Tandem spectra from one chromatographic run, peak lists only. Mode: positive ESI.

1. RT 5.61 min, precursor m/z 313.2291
Product m/z         relative abundance
149.064             100
167.108             56
215.012             62
223.058             96
224.163             72
267.064             64
268.261             74
293.210             60
295.214             70
311.122             60

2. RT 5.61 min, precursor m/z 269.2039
Product m/z         relative abundance
145.096             78
152.109             47
235.199             100
239.035             91
251.204             87
266.973             34
267.152             75
267.286             75

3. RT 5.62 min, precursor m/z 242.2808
Product m/z         relative abundance
95.084              26
113.098             19
138.136             17
143.105             16
209.062             24
219.173             18
223.201             25
242.284             100

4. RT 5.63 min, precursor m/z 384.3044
Product m/z         relative abundance
85.026              29
109.101             26
223.203             90
241.219             35
243.086             22
325.237             100
326.239             30
327.251             27
365.129             36
382.264             27

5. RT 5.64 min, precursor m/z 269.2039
Product m/z         relative abundance
95.088              58
111.963             74
127.114             61
225.190             74
229.075             82
233.157             100
233.200             68
250.153             76
251.179             58
267.181             63

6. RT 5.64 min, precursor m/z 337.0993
Product m/z         relative abundance
131.085             47
133.083             47
181.082             56
195.125             100
239.153             55
275.200             55
291.190             47
299.166             51
335.160             56
335.270             55

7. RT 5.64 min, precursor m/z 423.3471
Product m/z         relative abundance
117.089             12
216.147             11
255.104             12
320.295             100
320.383             11
321.296             26
322.296             14
365.156             12
420.177             11
423.347             28

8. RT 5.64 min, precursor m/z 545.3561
Product m/z         relative abundance
108.088             73
190.096             73
245.127             81
296.290             100
308.986             65
317.158             84
331.242             84
337.110             84
429.189             78
529.362             84

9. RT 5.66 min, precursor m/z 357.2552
Product m/z         relative abundance
83.048              23
136.922             25
172.946             24
208.966             37
243.182             24
335.259             24
335.879             25
341.129             100
350.007             30
355.280             36

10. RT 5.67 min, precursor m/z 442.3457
Product m/z         relative abundance
98.069              54
143.110             62
229.143             71
274.955             57
283.177             62
338.967             64
423.331             100
424.333             77
440.357             61
440.735             62

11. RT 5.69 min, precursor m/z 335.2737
Product m/z         relative abundance
105.034             34
133.076             50
177.111             44
178.117             53
195.120             100
220.055             36
249.150             44
273.238             44
310.094             42
315.228             41

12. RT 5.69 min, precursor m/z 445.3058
Product m/z         relative abundance
114.072             78
177.164             81
193.115             75
268.263             84
285.143             75
289.179             75
335.927             78
392.163             91
396.045             100
437.701             78

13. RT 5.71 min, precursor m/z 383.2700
Product m/z         relative abundance
85.027              100
86.029              94
151.148             94
190.951             92
221.751             83
230.931             89
231.109             78
257.064             78
314.196             81
355.700             97

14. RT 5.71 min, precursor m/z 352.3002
Product m/z         relative abundance
89.058              39
91.044              51
133.090             41
134.089             42
152.097             43
195.125             59
229.218             36
335.282             100
336.282             88
344.881             41

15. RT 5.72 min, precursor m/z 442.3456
Product m/z         relative abundance
83.046              66
85.027              52
149.133             57
169.125             54
177.109             79
232.948             64
236.897             61
423.333             64
424.285             66
440.358             100

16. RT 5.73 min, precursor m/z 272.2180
Product m/z         relative abundance
90.055              100
90.087              5
91.057              5
95.083              18
95.098              7
139.114             5
183.173             8
184.182             6
227.046             6
272.222             72

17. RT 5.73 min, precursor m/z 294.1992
Product m/z         relative abundance
136.001             10
155.985             5
196.950             4
211.041             8
249.181             7
266.180             7
275.199             4
292.153             5
292.245             7
294.202             100

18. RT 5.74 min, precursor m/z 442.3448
Product m/z         relative abundance
87.034              19
144.100             25
269.135             19
283.172             37
311.160             19
349.180             19
382.820             19
393.196             21
423.332             23
442.351             100

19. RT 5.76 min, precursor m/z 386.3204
Product m/z         relative abundance
85.031              100
93.074              82
129.107             87
185.086             84
195.068             87
211.123             74
332.860             92
340.218             79
366.142             89
379.109             82

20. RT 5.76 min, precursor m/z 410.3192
Product m/z         relative abundance
81.072              89
85.027              100
133.097             77
174.157             97
189.156             71
239.100             66
261.039             69
351.250             86
382.108             74
408.273             74

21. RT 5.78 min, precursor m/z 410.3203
Product m/z         relative abundance
85.027              12
112.081             12
144.100             17
217.117             11
308.262             12
351.255             13
366.002             12
367.145             12
367.229             16
410.324             100

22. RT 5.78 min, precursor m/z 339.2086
Product m/z         relative abundance
136.920             65
154.046             72
194.873             50
227.058             72
257.854             90
283.229             68
294.281             60
303.144             83
323.262             68
337.124             100

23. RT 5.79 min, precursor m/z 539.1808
Product m/z         relative abundance
115.966             82
137.020             82
203.110             76
245.134             94
267.123             85
355.160             76
444.069             76
512.977             82
513.758             100
523.327             97

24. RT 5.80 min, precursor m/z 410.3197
Product m/z         relative abundance
85.031              93
177.020             59
245.171             49
249.217             50
250.221             54
269.179             49
287.188             70
351.246             100
367.147             66
381.656             50

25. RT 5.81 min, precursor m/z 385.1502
Product m/z         relative abundance
107.047             28
140.074             29
151.094             31
243.164             42
257.138             29
261.174             35
287.190             53
305.197             43
367.147             100
368.160             33

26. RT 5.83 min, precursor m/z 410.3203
Product m/z         relative abundance
95.078              35
123.105             36
137.141             40
193.186             38
223.135             38
305.186             39
348.206             35
351.255             60
367.143             52
385.155             100

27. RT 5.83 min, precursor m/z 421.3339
Product m/z         relative abundance
163.149             13
257.236             13
296.291             14
302.167             15
303.130             12
318.276             23
363.336             24
405.165             26
406.183             13
421.340             100

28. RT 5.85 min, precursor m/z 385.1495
Product m/z         relative abundance
239.142             16
243.163             28
259.153             14
261.173             18
269.180             22
287.189             74
305.200             21
350.144             17
367.149             100
368.154             19

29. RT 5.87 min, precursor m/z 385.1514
Product m/z         relative abundance
231.127             16
241.150             16
243.162             30
287.190             22
305.200             18
349.140             35
350.143             16
367.149             59
376.233             19
385.157             100

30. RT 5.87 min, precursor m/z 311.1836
Product m/z         relative abundance
85.102              45
95.096              43
99.111              52
113.134             57
149.059             50
173.134             57
247.155             43
293.216             48
309.129             100
309.172             54

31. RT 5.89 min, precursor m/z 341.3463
Product m/z         relative abundance
105.029             8
163.075             50
164.081             10
239.236             7
240.229             27
241.118             9
296.295             100
297.298             19
298.301             8
321.150             8

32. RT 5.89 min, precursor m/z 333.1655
Product m/z         relative abundance
103.053             15
107.074             16
149.061             28
165.160             10
205.118             11
240.191             17
253.214             100
254.213             28
255.217             14
271.171             12

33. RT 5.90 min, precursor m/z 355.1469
Product m/z         relative abundance
105.907             33
159.009             36
242.121             56
246.144             56
291.197             43
295.218             37
296.294             100
344.658             40
353.158             63
353.194             35

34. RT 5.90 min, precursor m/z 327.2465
Product m/z         relative abundance
98.988              100
117.054             88
139.996             82
177.158             97
233.160             65
237.225             56
248.267             62
249.244             68
307.298             65
325.237             74

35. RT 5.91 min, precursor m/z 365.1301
Product m/z         relative abundance
136.924             62
156.117             78
169.088             72
241.155             64
269.092             66
279.182             80
349.273             100
349.296             70
354.717             64
363.066             68

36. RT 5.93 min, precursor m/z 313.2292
Product m/z         relative abundance
93.072              54
113.134             70
143.003             57
149.060             77
155.180             59
175.078             55
221.188             48
228.119             39
243.201             48
268.258             100

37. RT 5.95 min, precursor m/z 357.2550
Product m/z         relative abundance
83.994              20
93.083              14
107.071             100
163.077             33
179.186             15
235.089             15
265.234             16
303.251             14
341.203             17
355.154             30

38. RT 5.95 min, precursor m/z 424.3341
Product m/z         relative abundance
85.029              44
203.149             48
235.166             45
303.159             49
305.162             59
322.310             100
323.311             60
405.162             95
407.174             48
409.130             47

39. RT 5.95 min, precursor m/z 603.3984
Product m/z         relative abundance
183.101             32
243.167             31
268.156             36
269.132             35
327.241             33
365.139             31
415.211             33
416.263             35
561.357             100
600.292             31

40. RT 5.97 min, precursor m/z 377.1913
Product m/z         relative abundance
136.924             6
205.110             7
245.069             8
279.115             8
297.239             100
297.280             11
298.243             23
342.160             7
349.701             7
368.662             7

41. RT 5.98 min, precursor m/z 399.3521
Product m/z         relative abundance
95.086              15
142.936             25
144.105             13
189.043             13
296.256             14
296.295             100
297.296             25
382.178             11
387.213             14
397.288             12

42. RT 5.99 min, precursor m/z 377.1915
Product m/z         relative abundance
121.089             8
155.108             8
166.974             8
247.108             8
297.239             100
297.315             10
298.242             21
299.242             9
357.151             7
377.197             13

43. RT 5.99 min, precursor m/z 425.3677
Product m/z         relative abundance
95.089              3
243.163             3
252.234             3
322.310             100
323.314             28
324.318             7
347.190             4
385.349             3
409.255             3
425.371             30

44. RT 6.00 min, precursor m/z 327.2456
Product m/z         relative abundance
137.092             14
137.132             11
169.119             12
205.198             10
242.075             8
310.314             23
311.310             6
312.201             11
325.284             12
327.250             100

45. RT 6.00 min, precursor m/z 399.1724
Product m/z         relative abundance
142.937             27
165.090             16
276.195             14
287.198             17
291.177             14
296.294             100
297.298             50
308.136             20
381.143             20
397.293             16

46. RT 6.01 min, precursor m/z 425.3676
Product m/z         relative abundance
127.078             4
163.159             4
263.095             4
322.311             100
323.312             26
324.317             9
368.138             4
391.342             4
405.174             7
423.263             4

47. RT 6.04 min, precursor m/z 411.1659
Product m/z         relative abundance
225.150             19
243.159             37
259.157             26
261.171             25
287.183             27
305.195             20
331.214             55
349.225             25
393.162             75
411.171             100

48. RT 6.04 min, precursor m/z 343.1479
Product m/z         relative abundance
105.034             45
161.130             5
163.075             100
164.078             16
165.076             6
240.232             6
296.296             10
297.299             5
298.299             6
341.353             14

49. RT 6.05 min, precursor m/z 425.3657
Product m/z         relative abundance
123.118             7
166.989             6
224.986             6
322.311             100
322.378             6
323.316             24
348.131             6
348.198             7
385.166             8
423.178             9

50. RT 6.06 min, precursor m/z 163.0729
Product m/z         relative abundance
91.054              8
105.032             59
106.034             5
117.952             7
119.101             6
143.993             7
148.152             6
163.076             100

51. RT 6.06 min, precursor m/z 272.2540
Product m/z         relative abundance
95.088              5
96.085              4
123.116             6
217.190             5
237.222             4
254.230             3
255.229             12
256.236             10
257.166             6
272.257             100

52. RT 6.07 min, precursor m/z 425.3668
Product m/z         relative abundance
266.254             5
322.310             100
322.357             5
323.314             21
324.321             6
341.263             6
342.265             5
351.125             5
353.214             5
393.166             9

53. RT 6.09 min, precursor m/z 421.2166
Product m/z         relative abundance
278.001             3
278.181             3
321.144             2
322.314             3
341.085             4
341.190             3
341.266             100
342.269             32
342.305             4
343.272             3

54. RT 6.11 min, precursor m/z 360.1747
Product m/z         relative abundance
92.058              3
97.101              4
105.033             12
106.034             3
163.075             100
163.139             3
164.079             17
165.085             3
221.116             3
250.091             3

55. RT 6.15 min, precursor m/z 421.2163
Product m/z         relative abundance
320.283             2
322.312             3
341.267             100
342.266             23
405.154             2

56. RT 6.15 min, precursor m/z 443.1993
Product m/z         relative abundance
133.084             11
177.114             7
195.123             7
275.196             4
363.250             4
363.310             44
364.312             10
365.281             4
365.313             5
443.204             100

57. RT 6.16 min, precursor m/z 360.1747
Product m/z         relative abundance
105.032             21
107.068             7
163.074             100
163.118             5
164.079             17
183.178             6
206.120             4
246.073             5
340.898             5
358.334             5

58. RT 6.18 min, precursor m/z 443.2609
Product m/z         relative abundance
107.069             7
133.084             12
142.942             6
151.093             7
195.123             29
257.247             6
363.270             6
363.310             100
364.311             36
365.318             5

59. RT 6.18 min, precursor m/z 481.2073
Product m/z         relative abundance
225.154             48
241.146             27
243.162             56
261.171             77
287.186             61
331.214             27
375.245             46
401.258             36
419.269             100
420.286             29

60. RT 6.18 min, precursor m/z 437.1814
Product m/z         relative abundance
243.161             30
287.188             32
341.263             65
342.264             60
375.237             30
376.236             25
411.170             33
420.191             29
421.220             29
437.188             100

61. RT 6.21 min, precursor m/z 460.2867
Product m/z         relative abundance
90.063              11
90.974              11
195.123             14
206.978             10
363.311             100
364.314             15
365.316             19
401.193             10
456.288             10
458.230             10

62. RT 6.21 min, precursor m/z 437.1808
Product m/z         relative abundance
225.147             26
269.991             25
341.267             73
342.278             32
357.234             56
365.143             26
375.244             32
419.179             43
435.277             28
437.187             100

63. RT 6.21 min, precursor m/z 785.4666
Product m/z         relative abundance
131.074             5
209.119             6
353.226             6
427.317             5
481.211             11
481.243             5
487.125             6
487.230             100
488.235             21
489.227             6

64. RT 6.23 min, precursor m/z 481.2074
Product m/z         relative abundance
243.163             19
259.158             12
261.174             11
313.204             11
331.211             12
375.242             19
401.259             37
419.267             20
420.269             22
481.213             100

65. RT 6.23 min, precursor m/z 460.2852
Product m/z         relative abundance
89.071              14
121.067             15
177.110             23
229.140             13
264.208             14
363.309             100
372.710             16
373.203             15
380.333             17
450.200             14

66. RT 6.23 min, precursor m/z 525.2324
Product m/z         relative abundance
225.152             60
233.067             36
243.164             41
259.159             37
287.188             38
385.292             40
401.249             35
443.332             34
445.284             100
446.294             34

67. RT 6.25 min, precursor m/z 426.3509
Product m/z         relative abundance
85.030              6
93.056              4
97.064              3
97.097              4
149.135             4
151.126             4
225.151             3
311.222             4
367.282             4
426.357             100

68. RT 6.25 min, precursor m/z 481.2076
Product m/z         relative abundance
225.151             16
226.157             12
261.171             13
305.197             21
313.203             12
331.213             14
375.236             22
401.261             15
419.269             25
481.215             100

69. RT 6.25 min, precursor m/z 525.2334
Product m/z         relative abundance
233.068             13
243.163             8
287.188             9
313.207             7
375.240             10
401.259             9
419.263             9
445.281             36
446.283             7
525.240             100

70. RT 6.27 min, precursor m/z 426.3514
Product m/z         relative abundance
85.028              100
103.039             47
109.064             47
157.048             91
161.136             80
213.968             47
223.138             47
265.254             71
342.272             45
367.286             72

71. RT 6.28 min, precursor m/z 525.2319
Product m/z         relative abundance
207.053             32
233.066             32
287.187             52
305.196             42
313.206             32
357.227             36
375.248             37
419.270             74
445.285             100
522.318             33

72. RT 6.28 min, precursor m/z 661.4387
Product m/z         relative abundance
87.081              59
227.201             100
228.208             54
249.191             52
287.147             57
341.280             62
546.208             52
619.415             83
620.410             73
658.478             75

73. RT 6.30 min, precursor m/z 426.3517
Product m/z         relative abundance
81.072              6
85.027              28
230.979             7
247.255             6
255.040             6
264.114             6
368.284             8
407.335             9
408.337             8
426.358             100

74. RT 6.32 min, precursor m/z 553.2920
Product m/z         relative abundance
133.083             3
227.204             3
228.242             3
429.320             4
452.365             4
473.272             6
473.346             100
474.347             35
475.347             10
551.339             3

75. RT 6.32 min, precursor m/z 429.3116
Product m/z         relative abundance
225.160             38
229.064             37
304.094             54
312.268             48
372.195             40
393.160             58
426.359             40
427.253             43
427.314             43
427.367             100

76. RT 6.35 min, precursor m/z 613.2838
Product m/z         relative abundance
189.042             37
207.055             55
233.069             87
251.080             38
277.094             38
287.186             48
445.274             50
489.311             54
533.337             100
534.337             52

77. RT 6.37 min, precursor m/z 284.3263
Product m/z         relative abundance
109.101             4
115.082             4
123.116             4
125.094             4
125.130             3
163.151             4
226.138             5
247.241             6
265.252             10
284.328             100

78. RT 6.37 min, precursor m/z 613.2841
Product m/z         relative abundance
207.052             25
223.137             25
233.070             100
251.075             23
269.179             27
277.098             25
401.258             36
419.261             25
533.331             48
534.345             39

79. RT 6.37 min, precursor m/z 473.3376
Product m/z         relative abundance
133.088             64
151.092             64
232.206             67
233.105             59
283.175             62
296.176             100
319.189             64
375.105             67
452.294             62
456.182             64

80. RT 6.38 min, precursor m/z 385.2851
Product m/z         relative abundance
83.082              96
208.060             93
235.205             100
243.166             75
263.086             68
328.222             100
349.150             54
369.166             79
382.232             57
383.311             79

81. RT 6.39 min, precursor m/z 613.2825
Product m/z         relative abundance
189.049             13
207.050             12
233.070             27
251.082             18
269.179             10
375.243             15
419.273             14
489.312             11
533.336             32
613.290             100

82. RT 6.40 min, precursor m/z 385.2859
Product m/z         relative abundance
148.967             18
242.112             26
271.190             19
285.180             27
327.194             23
336.215             23
355.989             18
364.182             23
369.170             18
385.288             100

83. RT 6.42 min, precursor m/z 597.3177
Product m/z         relative abundance
133.092             4
205.149             5
223.138             5
331.180             5
439.665             4
496.389             7
517.371             100
518.372             30
519.373             7
595.380             14

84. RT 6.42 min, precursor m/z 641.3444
Product m/z         relative abundance
244.121             5
337.242             7
338.241             5
539.424             6
561.398             100
562.400             23
563.402             6
639.306             4
639.341             6
639.411             13

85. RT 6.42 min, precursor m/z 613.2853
Product m/z         relative abundance
89.063              37
189.043             54
207.072             43
224.127             38
233.069             100
259.076             52
277.094             53
401.261             64
533.337             88
534.330             43

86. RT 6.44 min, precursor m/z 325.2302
Product m/z         relative abundance
121.102             34
202.996             19
245.068             25
266.134             12
295.228             25
307.256             18
321.056             25
323.187             19
323.261             42
325.232             100

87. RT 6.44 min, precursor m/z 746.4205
Product m/z         relative abundance
277.096             3
331.210             4
424.235             3
631.433             4
649.449             100
650.301             3
650.452             29
651.455             6
652.460             3
665.409             5

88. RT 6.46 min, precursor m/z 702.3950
Product m/z         relative abundance
123.087             5
233.069             7
277.091             8
445.280             7
543.224             5
587.411             8
605.422             100
606.425             56
607.434             8
621.394             6

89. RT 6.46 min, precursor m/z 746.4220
Product m/z         relative abundance
207.036             4
251.078             5
533.326             5
631.424             5
649.447             100
650.361             5
650.456             37
651.448             13
665.410             4
743.795             4

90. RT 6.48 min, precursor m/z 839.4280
Product m/z         relative abundance
233.126             27
707.351             27
719.493             68
720.497             47
722.501             32
737.495             44
738.501             100
739.507             37
759.554             27
808.339             27

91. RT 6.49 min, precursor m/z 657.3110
Product m/z         relative abundance
206.146             19
259.092             17
261.093             18
277.101             29
379.158             20
421.185             18
561.397             100
562.404             61
654.276             18
657.320             89

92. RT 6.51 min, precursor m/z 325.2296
Product m/z         relative abundance
115.093             32
163.075             22
180.985             21
255.095             30
289.186             28
306.157             29
307.183             30
307.267             23
317.072             26
325.233             100

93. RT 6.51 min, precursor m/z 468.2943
Product m/z         relative abundance
133.086             44
169.189             34
213.217             29
283.175             42
295.214             31
385.291             37
386.300             36
465.824             41
466.304             51
468.297             100

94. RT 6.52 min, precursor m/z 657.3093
Product m/z         relative abundance
184.071             15
233.071             21
305.217             14
381.244             14
534.347             16
561.396             100
562.399             30
577.364             19
587.383             18
657.317             40

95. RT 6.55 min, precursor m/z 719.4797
Product m/z         relative abundance
89.060              5
221.143             3
257.233             3
377.315             3
565.268             4
677.382             4
677.442             6
678.445             3
715.538             5
719.490             100

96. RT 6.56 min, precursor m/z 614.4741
Product m/z         relative abundance
115.110             28
173.135             28
173.156             17
174.155             28
175.134             24
189.043             23
231.199             24
437.334             17
597.453             24
614.483             100

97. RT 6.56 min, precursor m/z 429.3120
Product m/z         relative abundance
85.028              26
85.106              25
109.101             28
176.875             25
177.110             30
188.130             32
324.323             100
325.331             92
326.336             37
418.191             36

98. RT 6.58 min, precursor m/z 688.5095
Product m/z         relative abundance
133.084             47
177.114             76
178.112             44
343.343             38
387.240             54
487.268             39
605.423             61
606.415             38
616.709             42
671.490             100

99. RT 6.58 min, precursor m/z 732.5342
Product m/z         relative abundance
99.111              42
133.086             85
265.164             40
287.154             49
301.271             42
325.141             59
406.432             55
649.452             100
729.415             44
729.820             44

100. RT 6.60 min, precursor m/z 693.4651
Product m/z         relative abundance
184.084             83
199.147             90
205.138             73
229.142             100
285.180             70
299.204             85
333.231             83
440.149             78
554.271             75
578.380             78

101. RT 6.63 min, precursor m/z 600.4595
Product m/z         relative abundance
115.111             86
116.114             52
133.087             100
136.080             48
177.110             65
191.124             48
301.278             49
313.166             63
517.371             89
519.429             52

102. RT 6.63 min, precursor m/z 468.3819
Product m/z         relative abundance
89.061              16
133.086             12
177.112             18
221.139             7
257.244             9
283.174             24
301.274             6
451.363             100
452.369             26
468.388             48

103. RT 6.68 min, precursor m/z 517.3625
Product m/z         relative abundance
193.051             21
208.995             14
217.084             21
223.085             14
261.132             16
315.217             14
334.195             17
438.380             14
509.339             15
517.369             100

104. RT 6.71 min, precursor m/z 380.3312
Product m/z         relative abundance
121.100             19
133.090             26
134.071             21
196.132             19
217.152             23
257.319             24
258.250             22
297.243             21
363.311             100
364.317             59

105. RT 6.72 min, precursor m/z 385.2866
Product m/z         relative abundance
99.109              70
109.101             70
160.981             39
175.131             41
243.136             59
265.313             46
324.323             100
341.188             41
381.415             43
383.184             39

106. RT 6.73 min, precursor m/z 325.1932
Product m/z         relative abundance
97.101              81
209.151             46
218.831             100
305.210             100
305.248             85

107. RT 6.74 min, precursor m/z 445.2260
Product m/z         relative abundance
179.065             7
259.033             5
315.096             8
333.108             6
345.176             4
371.158             5
389.171             10
390.182             3
443.334             75
445.232             100

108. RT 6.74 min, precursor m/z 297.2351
Product m/z         relative abundance
109.101             21
125.093             18
141.087             40
159.102             19
199.192             29
207.168             17
233.069             17
238.171             14
251.200             20
297.237             100

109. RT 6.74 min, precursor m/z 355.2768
Product m/z         relative abundance
122.104             9
167.023             7
226.935             7
276.284             8
279.085             7
287.164             7
290.189             13
312.296             11
340.236             11
355.282             100

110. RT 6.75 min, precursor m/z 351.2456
Product m/z         relative abundance
151.094             82
227.052             70
249.062             94
257.259             100
284.101             73
303.143             91
309.144             82
315.181             94
334.293             94
343.413             76

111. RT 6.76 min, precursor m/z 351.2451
Product m/z         relative abundance
151.098             18
190.981             10
201.956             9
219.208             10
220.211             9
240.037             12
240.923             10
249.071             9
333.297             17
351.250             100

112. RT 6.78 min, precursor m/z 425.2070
Product m/z         relative abundance
221.140             23
245.139             21
281.135             21
284.850             18
293.128             18
324.331             38
365.189             39
422.375             19
423.253             22
425.213             100

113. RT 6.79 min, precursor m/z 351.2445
Product m/z         relative abundance
89.060              56
151.094             80
152.102             48
152.963             50
175.094             37
241.232             63
265.144             54
268.064             54
333.301             100
349.176             41

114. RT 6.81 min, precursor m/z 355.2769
Product m/z         relative abundance
197.182             5
245.228             8
246.147             6
246.210             7
263.236             10
326.726             5
338.273             7
346.039             6
353.160             8
355.282             100

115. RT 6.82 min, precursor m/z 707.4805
Product m/z         relative abundance
95.040              7
124.121             7
147.036             9
171.098             7
297.240             8
375.819             6
589.417             6
676.887             8
694.398             6
707.488             100

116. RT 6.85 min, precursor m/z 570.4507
Product m/z         relative abundance
89.064              23
177.116             27
183.151             23
249.156             24
267.240             21
284.269             25
346.235             23
371.227             42
554.433             28
570.457             100

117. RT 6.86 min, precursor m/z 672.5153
Product m/z         relative abundance
115.112             37
117.092             12
173.153             100
174.156             19
191.165             13
231.196             29
233.168             15
289.241             16
655.498             57
656.499             16

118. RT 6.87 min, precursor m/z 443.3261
Product m/z         relative abundance
134.091             86
171.111             100
243.160             84
313.053             100
315.256             70
406.102             70
409.210             89
424.342             81
438.188             73
441.362             70

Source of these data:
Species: Homo sapiens
Instrument: maXis
Preparation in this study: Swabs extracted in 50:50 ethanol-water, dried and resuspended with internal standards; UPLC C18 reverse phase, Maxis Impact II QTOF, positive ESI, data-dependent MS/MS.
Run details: material: skin swab, armpit; clinical group: healthy; time: Week 4; method: reverse phase C18, positive ESI, Maxis Impact II
Project: Lululemon clothes study
Tags: clothes, beauty
